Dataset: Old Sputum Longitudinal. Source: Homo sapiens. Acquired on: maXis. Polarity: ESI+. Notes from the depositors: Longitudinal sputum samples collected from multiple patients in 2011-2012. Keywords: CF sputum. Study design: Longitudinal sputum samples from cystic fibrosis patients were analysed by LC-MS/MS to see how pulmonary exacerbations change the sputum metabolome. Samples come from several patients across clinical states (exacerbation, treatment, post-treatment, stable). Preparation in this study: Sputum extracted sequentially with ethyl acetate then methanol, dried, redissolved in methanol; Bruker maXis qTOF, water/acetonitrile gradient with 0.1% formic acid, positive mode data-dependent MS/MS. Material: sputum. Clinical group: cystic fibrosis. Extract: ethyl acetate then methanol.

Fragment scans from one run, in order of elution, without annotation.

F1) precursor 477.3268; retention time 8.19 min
| m/z (Th) | Relative intensity |
| :-: | :-: |
| 131.0804 | 22 |
| 153.0494 | 47 |
| 171.0606 | 44 |
| 209.1082 | 21 |
| 239.1632 | 22 |
| 251.0421 | 96 |
| 306.1669 | 23 |
| 307.1026 | 100 |
| 308.1107 | 25 |
| 341.2405 | 23 |
| 363.1666 | 56 |
| 365.1916 | 68 |
| 417.2873 | 31 |
| 474.0778 | 22 |

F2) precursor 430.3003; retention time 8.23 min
| m/z (Th) | Relative intensity |
| :-: | :-: |
| 104.9930 | 66 |
| 129.0498 | 61 |
| 133.0102 | 53 |
| 140.0631 | 70 |
| 141.0468 | 56 |
| 167.0460 | 60 |
| 174.1451 | 67 |
| 307.1741 | 67 |
| 313.2029 | 63 |
| 318.1620 | 100 |
| 319.1637 | 92 |
| 339.2079 | 59 |
| 349.2256 | 59 |
| 427.3343 | 83 |

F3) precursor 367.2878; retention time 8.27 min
| m/z (Th) | Relative intensity |
| :-: | :-: |
| 44.9048 | 69 |
| 105.0665 | 88 |
| 109.0914 | 64 |
| 119.0880 | 100 |
| 130.9953 | 74 |
| 164.0231 | 71 |
| 211.1158 | 74 |
| 225.0166 | 67 |
| 255.0970 | 70 |
| 256.0894 | 66 |
| 292.2988 | 66 |
| 323.2269 | 74 |
| 324.3260 | 70 |
| 365.2287 | 78 |

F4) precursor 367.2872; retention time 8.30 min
| m/z (Th) | Relative intensity |
| :-: | :-: |
| 99.0511 | 83 |
| 119.0901 | 75 |
| 147.1071 | 75 |
| 161.1234 | 69 |
| 176.9605 | 69 |
| 213.1383 | 78 |
| 258.3004 | 100 |
| 270.7806 | 66 |
| 283.0897 | 70 |
| 331.1076 | 77 |
| 341.2338 | 68 |
| 345.2181 | 71 |
| 364.2407 | 69 |
| 365.3198 | 69 |

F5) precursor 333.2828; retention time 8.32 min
| m/z (Th) | Relative intensity |
| :-: | :-: |
| 93.0621 | 71 |
| 105.0620 | 100 |
| 107.0418 | 46 |
| 107.0763 | 61 |
| 109.0940 | 44 |
| 111.9844 | 38 |
| 112.9825 | 46 |
| 119.0798 | 45 |
| 121.0911 | 75 |
| 149.0884 | 40 |
| 160.1150 | 50 |
| 163.1429 | 77 |
| 177.1222 | 40 |
| 331.2047 | 71 |

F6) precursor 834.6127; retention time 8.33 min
| m/z (Th) | Relative intensity |
| :-: | :-: |
| 177.0835 | 11 |
| 184.0689 | 100 |
| 185.0694 | 10 |
| 207.2056 | 9 |
| 236.2329 | 24 |
| 264.2651 | 14 |
| 474.4671 | 12 |
| 477.3158 | 20 |
| 492.4760 | 72 |
| 493.4780 | 31 |
| 494.4831 | 9 |
| 772.4825 | 10 |
| 817.5697 | 9 |
| 832.5382 | 11 |

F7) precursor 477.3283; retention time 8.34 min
| m/z (Th) | Relative intensity |
| :-: | :-: |
| 113.1265 | 15 |
| 125.0553 | 28 |
| 153.0485 | 100 |
| 154.0508 | 28 |
| 171.0599 | 60 |
| 253.0610 | 20 |
| 305.1722 | 21 |
| 307.0993 | 28 |
| 362.2342 | 16 |
| 365.1904 | 78 |
| 366.1947 | 33 |
| 417.2963 | 23 |
| 418.2931 | 16 |
| 475.3419 | 17 |

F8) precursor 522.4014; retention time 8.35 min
| m/z (Th) | Relative intensity |
| :-: | :-: |
| 112.0203 | 18 |
| 237.0947 | 19 |
| 245.1516 | 45 |
| 246.1651 | 21 |
| 313.2016 | 19 |
| 332.2279 | 21 |
| 350.3751 | 100 |
| 351.3770 | 40 |
| 351.6509 | 19 |
| 368.3881 | 42 |
| 378.2958 | 31 |
| 378.7882 | 19 |
| 379.2740 | 20 |
| 449.3548 | 20 |

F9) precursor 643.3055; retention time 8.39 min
| m/z (Th) | Relative intensity |
| :-: | :-: |
| 228.1316 | 36 |
| 235.1291 | 37 |
| 280.1487 | 75 |
| 281.1354 | 39 |
| 284.1592 | 41 |
| 284.2945 | 100 |
| 285.2925 | 53 |
| 307.1086 | 42 |
| 315.2790 | 37 |
| 320.1444 | 40 |
| 478.3177 | 37 |
| 584.3842 | 56 |
| 639.4384 | 42 |
| 641.4627 | 50 |

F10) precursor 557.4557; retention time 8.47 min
| m/z (Th) | Relative intensity |
| :-: | :-: |
| 197.0775 | 10 |
| 198.0829 | 6 |
| 215.0486 | 6 |
| 236.1224 | 6 |
| 245.1613 | 6 |
| 254.1329 | 12 |
| 376.7601 | 6 |
| 378.2885 | 100 |
| 378.7912 | 28 |
| 379.2941 | 10 |
| 380.7872 | 9 |
| 381.2919 | 8 |
| 530.9108 | 6 |
| 555.4243 | 11 |

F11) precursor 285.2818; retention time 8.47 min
| m/z (Th) | Relative intensity |
| :-: | :-: |
| 76.0322 | 76 |
| 91.0514 | 100 |
| 103.0655 | 72 |
| 113.0568 | 59 |
| 130.0693 | 68 |
| 130.1153 | 92 |
| 130.9945 | 61 |
| 136.1171 | 79 |
| 149.1300 | 62 |
| 170.1596 | 96 |
| 187.1178 | 70 |
| 225.2322 | 63 |
| 266.2856 | 72 |
| 271.1221 | 75 |

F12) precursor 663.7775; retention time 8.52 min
| m/z (Th) | Relative intensity |
| :-: | :-: |
| 99.0888 | 29 |
| 143.1054 | 26 |
| 184.0651 | 68 |
| 292.9694 | 26 |
| 337.2690 | 25 |
| 378.2475 | 26 |
| 387.2777 | 27 |
| 387.7594 | 32 |
| 534.3854 | 28 |
| 643.2917 | 100 |
| 644.2966 | 64 |
| 660.3259 | 25 |
| 661.3547 | 52 |
| 661.4448 | 28 |
